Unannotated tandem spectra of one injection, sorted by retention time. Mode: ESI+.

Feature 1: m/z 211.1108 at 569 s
WEAK, up to 10%: 124.9916 / 151.0237. STRONG, over 10%: 211.1102 / 150.9672 / 193.0457 / 131.0053 / 164.9502 / 160.9854 / 160.9706 / 185.0589 / 84.9592.

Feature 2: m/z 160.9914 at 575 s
WEAK, up to 10%: 56.9419 / 129.0046 / 52.9397 / 85.0138 / 103.0137 / 92.9975 / 130.0334 / 135.9293 / 114.9587 / 83.0030 / 101.0069 / 116.9312 / 128.9641 / 58.9427 / 98.9456 / 55.0008 / 56.9629 / 144.9802. STRONG, over 10%: 117.0017 / 160.9897 / 68.9814.

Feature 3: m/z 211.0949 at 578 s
WEAK, up to 10%: 149.0101 / 162.9655. STRONG, over 10%: 160.9915 / 179.0365 / 147.0094 / 138.9179 / 192.9331 / 176.9657 / 195.0178 / 128.9973 / 101.0266 / 135.0622 / 84.9599.

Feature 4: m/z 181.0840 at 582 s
WEAK, up to 10%: 163.0677 / 116.9874 / 159.8966 / 161.0721. STRONG, over 10%: 84.9598 / 134.9426 / 93.0117 / 101.0102 / 162.9325 / 134.8923 / 116.9324.

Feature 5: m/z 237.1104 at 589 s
WEAK, up to 10%: 218.9393 / 186.8269 / 151.0795 / 130.8861 / 205.0324 / 173.7862 / 51.9229. STRONG, over 10%: 237.1070 / 190.9429 / 93.0674 / 204.8860 / 84.9594 / 157.9072 / 172.9355 / 186.9712 / 160.8970 / 186.9554 / 194.9973 / 151.0609 / 111.0211 / 172.9830 / 178.9830 / 174.9892.

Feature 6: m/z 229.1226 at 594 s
WEAK, up to 10%: 178.9995 / 148.1211 / 117.0286 / 121.0972 / 84.9598 / 192.1121 / 148.9260. STRONG, over 10%: 229.1217 / 192.0440 / 142.9483 / 209.9062 / 154.8888 / 196.8568 / 199.0620 / 179.0233 / 166.9149.

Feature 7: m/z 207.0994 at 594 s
STRONG, over 10%: 84.9609 / 174.9607 / 170.9367 / 172.8947 / 107.0118 / 162.8929 / 132.9860 / 127.9520 / 142.9770.

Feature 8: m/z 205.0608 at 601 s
WEAK, up to 10%: 56.9655 / 160.9367 / 142.9848 / 134.9406 / 131.0010 / 140.9847 / 181.0521 / 130.8900 / 173.1320. STRONG, over 10%: 154.9747 / 188.9710 / 124.9643 / 138.9821 / 84.9599 / 112.9905 / 105.0122 / 168.9942 / 158.9911 / 130.9829 / 140.9604 / 106.9534 / 172.9817 / 160.9011.

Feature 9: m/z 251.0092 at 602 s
WEAK, up to 10%: 219.0163 / 168.0733 / 114.9887 / 57.0685 / 128.9817 / 233.0022 / 88.9513 / 111.0828 / 110.0566 / 210.1468 / 60.0808 / 205.0582 / 206.0000. STRONG, over 10%: 205.0018 / 188.9712 / 84.9598.

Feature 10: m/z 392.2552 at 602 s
WEAK, up to 10%: 357.8723 / 86.0952 / 227.1775 / 123.0543 / 228.1751 / 347.2415 / 369.6683 / 360.0220 / 360.9947 / 340.7959 / 373.8745 / 360.8810 / 370.1154 / 374.0563 / 383.2669 / 369.2652 / 361.9519 / 368.0491 / 369.7821. STRONG, over 10%: 392.2552 / 369.1652.

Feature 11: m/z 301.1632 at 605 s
WEAK, up to 10%: 59.0702 / 232.9132 / 128.1088 / 209.0471 / 221.0869 / 250.8911 / 222.9372 / 213.1034 / 268.9493 / 281.1696 / 232.9315 / 206.9731 / 165.0379 / 250.9513 / 220.8980 / 269.9093 / 270.3320. STRONG, over 10%: 269.1355 / 301.1639 / 227.0611.

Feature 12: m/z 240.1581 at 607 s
WEAK, up to 10%: 206.9538. STRONG, over 10%: 208.1298 / 240.1542 / 171.8462 / 109.0409 / 190.0007 / 176.0320 / 208.0615 / 210.0310.

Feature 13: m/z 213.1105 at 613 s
WEAK, up to 10%: 100.9751 / 163.0096 / 195.1015 / 127.0228. STRONG, over 10%: 84.9594 / 177.0326 / 213.1085 / 93.0695 / 180.9734 / 151.0627 / 130.9495 / 167.0914 / 111.0804.

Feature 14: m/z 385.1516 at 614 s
WEAK, up to 10%: 239.0904 / 376.1826 / 185.1138 / 376.6914 / 237.0728 / 169.0468 / 136.1202 / 348.1586 / 211.0937 / 233.0724 / 112.0511 / 98.0943 / 370.0356 / 156.8882 / 234.1657 / 309.1442 / 332.8975 / 190.0435 / 197.0819 / 323.1197 / 123.0825 / 217.1085 / 277.0896 / 249.0220 / 129.1402 / 367.1198. STRONG, over 10%: 385.1474 / 213.0743.

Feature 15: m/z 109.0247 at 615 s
WEAK, up to 10%: 76.9956 / 92.9369 / 83.9593 / 77.0137. STRONG, over 10%: 109.0234 / 76.9278 / 107.0087 / 84.9586 / 79.0149 / 92.9852.

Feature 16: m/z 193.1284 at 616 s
WEAK, up to 10%: 84.9597 / 160.9501 / 160.9736 / 161.0151 / 165.0896 / 121.0628 / 149.8899 / 176.9200 / 179.0442 / 141.1028. STRONG, over 10%: 193.1297 / 141.0567.

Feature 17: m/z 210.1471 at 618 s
STRONG, over 10%: 143.9391 / 133.0842 / 121.0843 / 210.1432 / 98.9865 / 55.0193 / 192.0831 / 174.8799 / 165.0393.

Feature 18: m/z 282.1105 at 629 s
WEAK, up to 10%: 218.9356 / 120.9500 / 140.0709 / 204.1095 / 263.9592 / 102.0104 / 219.9724 / 232.9078 / 217.9738 / 210.0806 / 264.1736 / 212.1051 / 87.0540 / 221.1420. STRONG, over 10%: 282.1103 / 174.0246 / 221.1047.

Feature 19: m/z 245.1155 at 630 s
WEAK, up to 10%: 230.0725 / 157.0504 / 201.1411 / 184.2089. STRONG, over 10%: 84.9567 / 80.0563 / 201.0770 / 86.0044 / 113.0302 / 154.1318 / 154.9652 / 187.1120 / 227.0259 / 184.1738 / 195.0713 / 195.9389 / 111.0103 / 114.0627 / 109.1001.

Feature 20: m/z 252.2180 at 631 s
WEAK, up to 10%: 187.9535 / 89.1120. STRONG, over 10%: 202.9102 / 178.8769 / 89.0612 / 203.8919 / 202.9559 / 232.9748 / 170.9348 / 181.0624 / 188.9109 / 161.1030 / 172.8712 / 222.9129 / 196.0639 / 192.9639 / 233.0710 / 137.0275 / 190.9630 / 234.1474 / 197.9286 / 175.8723 / 96.8676.

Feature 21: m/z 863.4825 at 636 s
WEAK, up to 10%: 858.1511 / 810.0511 / 828.2592 / 859.5242 / 693.7057 / 833.8016 / 861.8758 / 831.5360 / 826.8226 / 794.7495 / 859.9183 / 683.7708 / 595.8517 / 730.0648 / 761.4703 / 828.0421 / 810.1054 / 861.6851 / 848.8444 / 79.0115 / 833.9033 / 858.2900. STRONG, over 10%: 863.4812.

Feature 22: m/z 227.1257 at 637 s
WEAK, up to 10%: 151.0965 / 135.0099 / 123.0092 / 86.0293 / 194.9675 / 119.0142. STRONG, over 10%: 209.0473 / 153.0223 / 195.0888 / 84.9587 / 165.0204 / 95.0830 / 81.0032 / 161.0293.

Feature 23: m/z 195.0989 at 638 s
WEAK, up to 10%: 74.9371 / 116.0307 / 137.0925 / 122.0705 / 160.9354 / 159.0277. STRONG, over 10%: 148.9566 / 84.9592 / 85.0642 / 144.9058 / 165.0713 / 163.0416 / 177.1609 / 84.9754.

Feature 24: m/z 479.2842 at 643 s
WEAK, up to 10%: 335.2322 / 307.1635 / 447.7371 / 284.1379 / 357.6668 / 227.1733 / 414.2043 / 210.1506 / 265.1491 / 221.0394 / 262.1230 / 448.2438 / 382.7598 / 365.1462 / 390.7940 / 357.1080 / 245.1175 / 450.2411 / 392.1818 / 133.0871 / 211.0634 / 386.6831 / 392.8260 / 165.1621 / 317.1337 / 105.0680. STRONG, over 10%: 479.2820 / 447.2325.

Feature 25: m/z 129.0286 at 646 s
WEAK, up to 10%: 109.0257 / 94.9884 / 56.9631. STRONG, over 10%: 97.0037 / 56.9426 / 84.9603 / 79.0137 / 85.0126 / 68.9810 / 115.0141 / 100.9324 / 72.9359.

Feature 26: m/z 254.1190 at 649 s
WEAK, up to 10%: 123.0129 / 191.9684 / 175.8723 / 170.0990 / 191.9823 / 194.8873 / 181.1840 / 192.0029. STRONG, over 10%: 254.1208 / 194.8693 / 236.8624 / 158.9973 / 89.0567.

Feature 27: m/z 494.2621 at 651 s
WEAK, up to 10%: 478.0701 / 484.2622 / 484.0463 / 475.8605 / 462.9593 / 424.0068 / 439.8665 / 485.2553. STRONG, over 10%: 494.2593.

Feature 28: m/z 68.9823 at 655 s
STRONG, over 10%: 68.9806.

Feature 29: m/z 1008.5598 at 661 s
WEAK, up to 10%: 1005.8392 / 1005.7042 / 1004.0622 / 872.4161 / 1006.6448 / 1005.1968 / 1004.4590 / 1003.5250 / 946.2205 / 924.0270 / 999.3044 / 1006.4028 / 1005.4115 / 694.1877 / 746.4095 / 993.7194 / 382.1113 / 1005.9802 / 1004.5765 / 1005.4795. STRONG, over 10%: 1008.5624.

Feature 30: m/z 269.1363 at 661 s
WEAK, up to 10%: 250.9128 / 159.0810 / 236.9775 / 225.0802 / 204.9297 / 207.0486 / 236.9527 / 135.1185 / 206.9484 / 209.8443 / 170.9348 / 118.0811 / 191.0061 / 218.9974 / 232.9055 / 90.9718 / 160.9206 / 223.1827 / 209.8686 / 204.8893 / 198.1165 / 179.0711 / 80.9994 / 97.9899 / 165.1251. STRONG, over 10%: 269.1366 / 226.8690 / 89.0568.

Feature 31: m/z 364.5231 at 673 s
WEAK, up to 10%: 145.0121 / 220.1096 / 67.0222 / 349.9008 / 304.8157. STRONG, over 10%: 233.0714 / 262.1262 / 349.8428 / 89.0589 / 240.1074 / 319.0844 / 144.0730 / 132.0543 / 350.1747 / 277.0931 / 133.0860 / 206.0897 / 200.0935 / 90.0623 / 259.0816 / 263.1131 / 166.0754.

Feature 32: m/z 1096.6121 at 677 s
WEAK, up to 10%: 1094.7825 / 1042.8710 / 957.9484 / 960.8723 / 1087.9691 / 1093.2791 / 1078.1577 / 1089.6949 / 701.4886 / 657.7374 / 568.0024 / 1014.0551 / 1092.6870 / 1092.1931 / 1089.5417 / 781.3406 / 1092.0895 / 914.9572 / 1094.0347 / 1090.8380. STRONG, over 10%: 1096.6149 / 1094.9453.

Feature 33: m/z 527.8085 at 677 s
WEAK, up to 10%: 221.1392 / 166.0899 / 210.1115 / 73.0636 / 134.0866 / 189.1010 / 273.1691 / 308.1361 / 131.0687 / 307.1314 / 87.0432 / 117.0914 / 419.2235 / 65.9818 / 463.2528 / 303.1350. STRONG, over 10%: 89.0604 / 133.0871 / 67.0157 / 144.0769 / 177.1121.

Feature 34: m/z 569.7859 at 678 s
WEAK, up to 10%: 233.0721 / 547.2813 / 524.2632 / 277.0948 / 189.0402 / 169.0865 / 525.2709 / 502.2506 / 436.2162 / 321.1237 / 524.2895 / 55.0158 / 546.2155 / 73.0309 / 95.0840 / 414.2040 / 515.2680 / 167.1044 / 195.1065 / 115.0548 / 234.0700 / 391.1517 / 365.1535 / 85.0645 / 515.7661 / 204.1111. STRONG, over 10%: 546.2811 / 546.7805.

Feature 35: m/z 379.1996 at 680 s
WEAK, up to 10%: 89.0600 / 133.0851 / 315.1578 / 233.0671 / 284.1402 / 349.8433 / 218.0998 / 144.0777 / 364.8530 / 321.1230 / 240.1135 / 174.0691 / 140.1478 / 87.0421 / 305.7763 / 188.1017 / 73.0663 / 145.0199 / 259.0896 / 277.0970 / 221.1424 / 198.0787 / 67.0158. STRONG, over 10%: 379.1994.

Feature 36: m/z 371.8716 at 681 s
STRONG, over 10%: 89.0610 / 131.0615 / 174.0701 / 284.1375 / 111.0579 / 86.0214 / 64.0069 / 240.1108 / 196.0892 / 306.1516 / 242.9734 / 221.1367 / 90.0602 / 152.0598 / 166.0864 / 175.0742 / 197.0945 / 87.0415 / 102.0417 / 130.0473 / 131.0295 / 188.0975 / 67.0126 / 322.1215 / 189.0381 / 359.1802 / 211.0637 / 320.8997.

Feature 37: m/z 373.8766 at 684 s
WEAK, up to 10%: 265.1615 / 363.8503 / 178.1147 / 188.1053 / 342.9965 / 144.0799 / 199.0947 / 177.1109 / 309.1938 / 221.1316 / 177.1267. STRONG, over 10%: 373.8749.

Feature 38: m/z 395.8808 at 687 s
WEAK, up to 10%: 295.1429 / 219.0836 / 261.1223 / 263.1073 / 131.0340. STRONG, over 10%: 89.0609 / 111.0440 / 133.0846 / 395.8806 / 67.0148 / 87.0415 / 175.0551 / 195.0589 / 232.1446 / 332.1673 / 133.0602 / 59.0469 / 75.0322.

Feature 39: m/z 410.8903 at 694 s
WEAK, up to 10%: 309.1868 / 195.0866. STRONG, over 10%: 111.0422 / 410.8876 / 89.0580 / 155.1092 / 133.0550 / 195.0578 / 175.0533 / 266.1086 / 87.0442 / 395.8806 / 131.0260 / 90.0597 / 166.0807 / 67.0135 / 89.0257 / 200.0997 / 200.0144 / 306.8483 / 85.0121 / 149.0069 / 114.0351 / 73.0298.

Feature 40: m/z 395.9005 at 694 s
WEAK, up to 10%: 243.1525 / 188.1062 / 254.1457 / 89.0623 / 276.1564 / 243.1319 / 177.1118 / 372.1985 / 221.1427 / 133.0855 / 394.2162 / 124.0811 / 265.1667 / 67.0144 / 309.1895 / 301.8482 / 366.9738. STRONG, over 10%: 395.8985.

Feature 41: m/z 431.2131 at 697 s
WEAK, up to 10%: 244.2013 / 401.8720 / 409.2200 / 263.1164 / 416.8729 / 406.7184 / 288.1814 / 234.0730 / 238.1263. STRONG, over 10%: 415.8783 / 233.0687 / 189.0450 / 416.2089 / 277.0966 / 401.2018 / 386.8594 / 103.0740 / 70.0632 / 215.0614 / 111.0406 / 145.0171 / 303.1158 / 176.0584.

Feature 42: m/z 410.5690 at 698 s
WEAK, up to 10%: 333.2043 / 287.1588. STRONG, over 10%: 177.1125 / 221.1396 / 232.1280 / 133.0867 / 210.1182 / 395.8998 / 257.8166 / 73.0639 / 403.8840 / 276.1567 / 166.0797 / 254.1402 / 219.0227 / 257.7956 / 265.1660 / 302.1770 / 332.1984 / 320.1857 / 144.0768 / 331.1974 / 301.8446 / 401.4455 / 362.2977 / 277.1561 / 378.0615.

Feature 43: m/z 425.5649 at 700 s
WEAK, up to 10%: 155.1015 / 117.0518 / 163.0807 / 265.0954. STRONG, over 10%: 111.0414 / 111.0574 / 175.0539 / 166.0878 / 119.0541 / 89.0576 / 195.0608 / 133.0869 / 75.0250 / 144.0716 / 377.3317 / 176.0665 / 123.0491 / 207.1010 / 147.0474 / 266.0980 / 281.0941 / 57.0341.

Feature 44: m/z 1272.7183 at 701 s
WEAK, up to 10%: 1270.9152 / 1266.6727 / 1269.0844 / 1269.9022 / 1188.6846. STRONG, over 10%: 1272.7155.

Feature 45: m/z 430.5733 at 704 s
WEAK, up to 10%: 130.0453 / 196.0837 / 124.0802 / 73.0302 / 166.0878 / 336.1664 / 349.6654 / 87.0419 / 102.0669 / 199.0975 / 174.0676 / 248.1044 / 306.1460 / 117.0890 / 67.0183 / 262.1214 / 402.2049 / 175.0888 / 64.0087 / 221.1389 / 402.7101. STRONG, over 10%: 89.0600 / 131.0607 / 133.0856 / 177.1106 / 80.0548.

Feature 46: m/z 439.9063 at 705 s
WEAK, up to 10%: 111.0424 / 175.0508 / 188.0991 / 89.0282 / 132.0569 / 115.0789 / 320.1542 / 242.1237 / 195.0540 / 425.2194 / 167.0413 / 133.0561 / 222.1436 / 381.8675 / 244.2882 / 90.0641 / 173.0185 / 177.1124 / 166.0854 / 261.1325 / 133.0856 / 176.0804 / 407.2313. STRONG, over 10%: 439.9072 / 89.0597.

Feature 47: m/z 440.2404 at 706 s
WEAK, up to 10%: 133.0872 / 199.0901 / 151.0300 / 222.1102 / 89.0586 / 195.0613 / 175.0563 / 133.0553 / 413.8657 / 424.2328 / 437.9495 / 417.2096 / 256.0986 / 358.7978 / 261.7856 / 144.0741. STRONG, over 10%: 440.2418 / 111.0432.

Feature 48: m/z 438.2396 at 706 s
WEAK, up to 10%: 67.0158 / 423.2231 / 133.0863 / 177.1101 / 134.0910 / 277.0949 / 423.8897 / 359.6657 / 121.0425 / 166.0901 / 218.1021 / 262.1251 / 131.0706 / 144.0779 / 240.1115 / 155.0667 / 233.0695 / 379.0419 / 293.1362. STRONG, over 10%: 438.2369 / 89.0592.

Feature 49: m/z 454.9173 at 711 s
WEAK, up to 10%: 199.0948 / 111.0425 / 175.0535 / 89.0599 / 155.0668 / 195.0610 / 440.2422 / 452.9080 / 95.0505 / 196.0634 / 90.0642 / 439.9018 / 286.8742 / 67.0149 / 135.0780 / 255.1553 / 166.0917 / 133.0861 / 273.1549 / 331.1585 / 219.0789 / 395.8674 / 419.2190 / 110.0577 / 177.1107. STRONG, over 10%: 454.9161.

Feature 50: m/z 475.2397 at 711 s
WEAK, up to 10%: 468.4604 / 459.2318 / 467.9008 / 414.3941 / 444.0309 / 148.1108 / 404.8117. STRONG, over 10%: 475.2387 / 459.9022 / 460.2394.

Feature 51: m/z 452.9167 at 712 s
WEAK, up to 10%: 111.0424 / 437.8930 / 144.0748 / 80.0551 / 67.0137 / 423.2259 / 337.1702 / 166.0914 / 409.1741 / 306.1510 / 284.1421 / 117.0924 / 277.0966 / 134.0905 / 73.0259 / 331.1656 / 321.1205 / 232.1312 / 211.1078 / 188.0991. STRONG, over 10%: 452.9106 / 133.0855 / 89.0600.

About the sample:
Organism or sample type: Mus musculus
Mass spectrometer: 6545 Q-TOF LC/MS
Study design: Bronchoalveolar lavage fluid from mice with or without induced acute respiratory distress syndrome (ARDS) was profiled by untargeted metabolomics. ARDS mice were treated with engineered extracellular vesicles carrying IL10 or IL4, compared with LPS-only and sham groups and healthy controls.
Material: bronchoalveolar lavage fluid
Latitude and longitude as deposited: 40.00 N, 83.02 W
Treatment: untreated
Health: healthy
Extract: chloroform-methanol-water (1:3:1)
Title: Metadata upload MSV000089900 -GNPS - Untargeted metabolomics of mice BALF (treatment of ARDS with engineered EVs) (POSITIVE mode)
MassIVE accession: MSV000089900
